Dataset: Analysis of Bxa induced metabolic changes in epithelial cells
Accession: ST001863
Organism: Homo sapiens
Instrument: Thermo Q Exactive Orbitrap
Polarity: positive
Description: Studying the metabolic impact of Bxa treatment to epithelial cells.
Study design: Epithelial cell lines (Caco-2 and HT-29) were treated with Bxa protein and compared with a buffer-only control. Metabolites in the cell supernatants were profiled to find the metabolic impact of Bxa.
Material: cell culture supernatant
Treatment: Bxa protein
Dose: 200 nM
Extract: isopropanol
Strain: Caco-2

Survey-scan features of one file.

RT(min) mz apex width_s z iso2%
9.82 130.086 1.3e5 2 - -
9.82 81.045 4.9e4 5 - -
9.82 382.191 2.8e4 4 - -
9.83 178.086 5.4e4 6 1 -
9.83 264.847 2.4e4 6 3 -
9.83 268.104 1.9e4 3 - -
9.83 163.098 3.6e4 4 - -
9.83 263.775 1.8e4 4 - -
9.84 123.068 3.8e4 5 - -
9.84 265.377 2.1e4 4 - -
9.84 266.103 1.8e4 5 - -
9.87 170.118 5.2e4 5 1 -
9.87 161.128 1.5e5 2 1 -
9.88 266.110 1.5e5 2 - -
9.90 130.086 1.2e5 14 - -
9.91 467.695 6.6e4 6 - -
9.92 458.690 3.7e4 7 2 -
9.92 140.962 1.8e4 71 - -
9.92 84.960 9.7e4 15 - -
9.92 241.155 8.7e4 28 1 -
9.93 468.197 3.3e4 6 2 -
9.94 74.096 8.1e4 7 - -
9.94 204.147 2.9e4 4 - -
9.95 188.176 1.5e5 2 - -
9.96 74.096 7.7e4 2 1 -
9.96 152.071 1.9e4 42 - -
9.96 167.013 6.8e4 6 1 -
9.96 249.096 2.8e4 5 - -
9.98 526.432 2.7e4 157 - -
9.98 122.081 4.2e4 130 - -
10.03 74.096 9.9e4 6 - -
10.03 171.149 1.1e5 9 1 -
10.03 152.947 3.1e4 45 - -
10.04 510.194 2.4e4 8 2 -
10.04 166.086 3.9e4 380 - -
10.06 317.325 2.1e4 132 - -
10.07 170.092 1.4e5 3 - -
10.07 178.086 3.2e4 5 - -
10.07 147.076 2.0e4 40 - -
10.08 74.096 9.3e4 2 1 -
